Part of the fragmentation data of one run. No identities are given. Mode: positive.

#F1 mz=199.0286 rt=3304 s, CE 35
```
157.9657(1.00)
97.0591(0.42)
120.9969(0.32)
163.0238(0.27)
110.9933(0.27)
155.0396(0.19)
125.0905(0.16)
83.0770(0.16)
111.8721(0.14)
139.1157(0.12)
```

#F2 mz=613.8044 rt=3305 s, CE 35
```
471.2036(1.00)
598.9700(0.55)
521.3555(0.54)
592.3351(0.44)
451.2530(0.36)
524.9954(0.36)
567.0255(0.35)
524.1069(0.34)
369.2953(0.27)
453.2869(0.24)
```

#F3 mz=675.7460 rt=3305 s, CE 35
```
629.2897(1.00)
403.3210(0.66)
587.2424(0.27)
657.0896(0.26)
633.8602(0.11)
```

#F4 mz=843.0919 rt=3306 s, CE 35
```
833.9599(1.00)
584.7885(0.38)
294.5905(0.23)
824.3135(0.09)
```

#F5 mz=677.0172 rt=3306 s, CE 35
```
632.1428(1.00)
```

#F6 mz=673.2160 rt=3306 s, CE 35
```
650.8183(1.00)
608.0758(0.95)
597.5560(0.83)
537.3017(0.83)
656.7475(0.77)
654.9013(0.71)
630.8441(0.59)
655.9247(0.58)
387.6853(0.54)
543.8502(0.52)
```

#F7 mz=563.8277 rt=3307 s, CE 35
```
545.6594(1.00)
527.8057(0.79)
508.7726(0.78)
331.3500(0.76)
264.2903(0.56)
547.3639(0.52)
285.1797(0.43)
385.2650(0.41)
489.4689(0.31)
518.4894(0.27)
```

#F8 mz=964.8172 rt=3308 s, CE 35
```
946.5030(1.00)
418.5919(0.77)
612.8762(0.26)
547.0020(0.17)
```

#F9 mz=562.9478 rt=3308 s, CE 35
```
302.2341(1.00)
328.3844(0.69)
518.1702(0.66)
495.2195(0.64)
481.5643(0.48)
403.9657(0.26)
508.5421(0.25)
314.9948(0.24)
```

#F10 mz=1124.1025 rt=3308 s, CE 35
```
892.2750(1.00)
574.1749(0.34)
1112.1741(0.23)
1085.7737(0.18)
791.0607(0.12)
991.8677(0.09)
```

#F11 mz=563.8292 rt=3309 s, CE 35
```
545.6016(1.00)
517.1302(0.87)
546.4100(0.56)
300.0768(0.56)
476.2318(0.45)
540.6146(0.42)
562.1275(0.40)
543.9827(0.40)
483.3348(0.34)
480.8809(0.34)
```

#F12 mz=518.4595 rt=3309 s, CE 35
```
500.8073(1.00)
482.9641(0.46)
344.2348(0.36)
453.1360(0.21)
509.6107(0.19)
345.3774(0.16)
482.1248(0.14)
373.1321(0.13)
480.2039(0.10)
233.1360(0.09)
```

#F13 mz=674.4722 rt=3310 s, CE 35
```
612.1556(1.00)
521.7718(0.71)
630.1799(0.53)
630.8437(0.41)
620.5654(0.39)
606.2199(0.37)
621.4756(0.35)
509.4077(0.32)
592.1885(0.27)
654.0548(0.15)
```

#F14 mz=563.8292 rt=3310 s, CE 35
```
546.3249(1.00)
426.9152(0.88)
555.1043(0.53)
423.2060(0.30)
472.2375(0.30)
482.9592(0.22)
509.5256(0.21)
547.5993(0.18)
433.1729(0.17)
520.5884(0.10)
```

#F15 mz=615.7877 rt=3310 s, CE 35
```
563.1059(1.00)
584.2392(0.35)
579.3873(0.21)
598.0930(0.20)
312.2874(0.18)
597.4613(0.16)
407.8842(0.12)
428.3862(0.10)
521.5870(0.09)
296.8166(0.08)
```

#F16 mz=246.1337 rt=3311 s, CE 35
```
228.9698(1.00)
205.0081(0.16)
228.0688(0.15)
```

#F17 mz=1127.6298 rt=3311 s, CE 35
```
872.5613(1.00)
1104.5593(0.47)
```

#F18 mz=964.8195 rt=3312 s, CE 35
```
728.2827(1.00)
928.0454(0.29)
```

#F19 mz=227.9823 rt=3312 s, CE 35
```
186.8499(1.00)
209.0581(0.15)
210.0609(0.14)
219.1534(0.07)
191.0183(0.05)
211.1615(0.05)
```

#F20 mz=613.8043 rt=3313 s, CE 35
```
577.0652(1.00)
426.3765(0.93)
595.9354(0.58)
363.2634(0.50)
568.9686(0.32)
595.1696(0.30)
496.8665(0.25)
605.1514(0.21)
415.3061(0.20)
382.9912(0.14)
```

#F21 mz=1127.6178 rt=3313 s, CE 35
```
385.5504(1.00)
```

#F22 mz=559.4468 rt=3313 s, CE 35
```
520.6304(1.00)
268.8812(0.55)
541.3607(0.44)
382.1276(0.27)
500.9035(0.21)
493.2360(0.17)
495.2918(0.16)
504.8756(0.15)
529.9334(0.15)
513.4665(0.10)
```

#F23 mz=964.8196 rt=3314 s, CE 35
```
946.4695(1.00)
932.3316(0.41)
947.7582(0.09)
```

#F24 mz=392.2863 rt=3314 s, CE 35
```
149.0198(1.00)
356.8769(0.80)
374.0842(0.66)
375.2279(0.62)
279.7015(0.41)
278.7821(0.36)
153.0683(0.36)
149.9423(0.30)
260.7146(0.27)
166.8689(0.20)
```

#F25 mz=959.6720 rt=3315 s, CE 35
```
493.2801(1.00)
691.4217(0.40)
444.9114(0.24)
```

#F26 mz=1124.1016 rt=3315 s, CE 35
```
892.1578(1.00)
1018.8169(0.56)
513.2828(0.24)
```

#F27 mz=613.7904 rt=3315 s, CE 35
```
595.3241(1.00)
527.4559(0.87)
587.5501(0.47)
395.1997(0.46)
516.9951(0.28)
554.6730(0.20)
569.0745(0.15)
447.3738(0.13)
433.1166(0.09)
```

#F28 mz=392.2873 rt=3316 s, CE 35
```
279.8759(1.00)
167.9431(0.30)
154.1516(0.27)
329.0059(0.17)
273.2917(0.17)
135.1584(0.16)
185.9593(0.13)
```

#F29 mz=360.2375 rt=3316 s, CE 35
```
342.9179(1.00)
324.3664(0.55)
325.1088(0.48)
296.8927(0.39)
289.1316(0.36)
249.1516(0.31)
197.2535(0.23)
210.9675(0.21)
342.1765(0.20)
255.0685(0.17)
```

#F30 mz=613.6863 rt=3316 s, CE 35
```
343.4511(1.00)
604.9006(0.84)
173.5373(0.20)
596.2445(0.19)
```

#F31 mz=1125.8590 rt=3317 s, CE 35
```
1031.9241(1.00)
1069.2277(0.83)
833.1113(0.53)
1103.8513(0.44)
1107.1493(0.43)
1116.1232(0.33)
```

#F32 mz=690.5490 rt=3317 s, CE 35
```
610.2421(1.00)
672.1100(0.87)
519.8909(0.61)
278.6983(0.59)
668.9702(0.35)
615.6734(0.33)
258.3075(0.13)
```

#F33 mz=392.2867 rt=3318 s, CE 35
```
280.2293(1.00)
374.1333(0.85)
261.7969(0.74)
357.0368(0.72)
383.4571(0.58)
374.8605(0.49)
274.2487(0.40)
316.9807(0.34)
260.7303(0.34)
209.1509(0.31)
```

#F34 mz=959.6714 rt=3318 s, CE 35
```
502.3672(1.00)
783.0457(0.49)
827.8583(0.40)
802.6348(0.18)
612.4186(0.12)
```

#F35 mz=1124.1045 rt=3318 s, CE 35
```
1092.1277(1.00)
361.7275(0.88)
1074.8961(0.80)
565.7489(0.49)
```

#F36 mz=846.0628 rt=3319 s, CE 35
```
810.9273(1.00)
```

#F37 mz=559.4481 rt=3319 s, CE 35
```
550.6834(1.00)
371.3610(0.79)
541.6926(0.68)
427.1424(0.65)
527.6089(0.50)
425.2288(0.28)
452.8160(0.26)
541.0782(0.12)
513.2169(0.09)
```

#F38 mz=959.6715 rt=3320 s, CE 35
```
942.3438(1.00)
```

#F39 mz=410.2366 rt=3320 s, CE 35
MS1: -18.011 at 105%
```
393.4366(1.00)
392.2496(0.89)
394.9543(0.30)
387.3393(0.23)
364.2097(0.22)
356.9339(0.13)
279.2385(0.12)
131.8386(0.10)
347.3267(0.09)
248.2131(0.09)
```

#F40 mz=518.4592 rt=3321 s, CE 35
```
353.3452(1.00)
472.0456(0.83)
438.0416(0.72)
500.2751(0.52)
484.1484(0.48)
245.0913(0.42)
486.6516(0.14)
487.5359(0.14)
483.1736(0.09)
139.8961(0.09)
```

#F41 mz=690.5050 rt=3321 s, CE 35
```
654.5827(1.00)
560.2826(0.92)
550.1225(0.39)
624.3265(0.36)
318.1249(0.33)
583.1621(0.22)
671.9753(0.15)
```

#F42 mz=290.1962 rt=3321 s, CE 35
```
272.9779(1.00)
272.2629(0.84)
254.8026(0.37)
160.9225(0.23)
201.1455(0.20)
241.0282(0.17)
227.0879(0.16)
259.0277(0.14)
169.0336(0.13)
192.2083(0.12)
```

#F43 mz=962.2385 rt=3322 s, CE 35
```
742.4565(1.00)
264.0314(0.97)
432.0426(0.74)
```

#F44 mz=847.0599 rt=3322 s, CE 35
```
760.8290(1.00)
765.1535(0.94)
355.1629(0.55)
784.2608(0.47)
822.7599(0.39)
603.5200(0.17)
```

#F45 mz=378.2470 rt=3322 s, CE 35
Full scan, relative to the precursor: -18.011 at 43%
```
361.1949(1.00)
343.2253(0.45)
289.1975(0.37)
360.0753(0.33)
336.7889(0.33)
347.0286(0.26)
357.2222(0.18)
202.9368(0.17)
307.3365(0.16)
354.4149(0.14)
```

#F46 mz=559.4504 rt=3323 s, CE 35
```
535.9716(1.00)
518.1312(0.68)
541.2994(0.61)
531.0001(0.57)
492.5765(0.49)
496.2922(0.36)
514.9359(0.26)
```

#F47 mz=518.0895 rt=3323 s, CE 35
```
499.2584(1.00)
509.2402(0.72)
476.1403(0.61)
418.3054(0.46)
429.3515(0.39)
500.4277(0.36)
310.1561(0.32)
377.3381(0.32)
373.9830(0.31)
406.7975(0.31)
```

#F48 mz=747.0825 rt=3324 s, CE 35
```
717.5618(1.00)
729.6984(0.69)
674.9505(0.46)
429.9014(0.37)
```

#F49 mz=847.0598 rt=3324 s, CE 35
```
827.6739(1.00)
837.4101(0.95)
829.9443(0.85)
606.3635(0.81)
801.2164(0.72)
345.0161(0.71)
731.1685(0.45)
536.1489(0.32)
828.5081(0.19)
```

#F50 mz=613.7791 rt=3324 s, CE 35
```
574.9694(1.00)
514.2927(0.91)
498.9437(0.83)
595.5764(0.79)
605.3745(0.70)
437.1993(0.65)
501.7127(0.46)
473.8472(0.34)
357.2770(0.23)
573.2745(0.21)
```

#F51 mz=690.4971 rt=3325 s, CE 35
```
641.5792(1.00)
396.0558(0.77)
662.7924(0.40)
282.9713(0.36)
452.1052(0.20)
643.5615(0.20)
555.9216(0.10)
```

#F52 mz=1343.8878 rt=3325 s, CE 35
```
357.1475(1.00)
1231.7515(0.80)
1325.2305(0.36)
```

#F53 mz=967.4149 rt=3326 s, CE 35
```
944.0700(1.00)
```

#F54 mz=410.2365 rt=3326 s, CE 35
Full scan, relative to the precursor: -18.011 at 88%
```
392.3079(1.00)
312.8830(0.89)
355.9131(0.64)
350.1671(0.60)
348.2198(0.59)
199.1390(0.46)
391.0949(0.41)
338.3311(0.38)
316.1426(0.13)
```

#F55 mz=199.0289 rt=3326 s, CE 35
```
181.0952(1.00)
158.0112(0.71)
96.9057(0.51)
121.0165(0.41)
80.9747(0.33)
86.0929(0.29)
107.0551(0.26)
128.0180(0.26)
175.9464(0.23)
125.0379(0.22)
```

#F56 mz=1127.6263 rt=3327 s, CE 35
```
1082.6134(1.00)
1053.3147(0.11)
```

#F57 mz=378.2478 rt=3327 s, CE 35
```
361.0944(1.00)
360.2763(0.80)
343.2853(0.53)
144.9269(0.31)
216.7551(0.25)
336.8125(0.21)
329.3398(0.15)
288.3268(0.15)
214.9254(0.11)
167.0326(0.11)
```

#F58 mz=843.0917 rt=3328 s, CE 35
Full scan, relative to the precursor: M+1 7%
```
825.4850(1.00)
824.7783(0.61)
579.7510(0.27)
666.2805(0.27)
745.8279(0.17)
798.6951(0.14)
656.3123(0.11)
807.2251(0.11)
```

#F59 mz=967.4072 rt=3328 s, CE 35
```
567.1631(1.00)
761.7952(0.25)
```

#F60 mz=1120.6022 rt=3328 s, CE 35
```
990.1576(1.00)
1056.1504(0.95)
755.9550(0.70)
1010.7161(0.53)
878.1938(0.52)
890.0179(0.30)
```

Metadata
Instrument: LTQ-FT (Thermo Fisher Scientific)
This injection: a blank or control run
Dataset: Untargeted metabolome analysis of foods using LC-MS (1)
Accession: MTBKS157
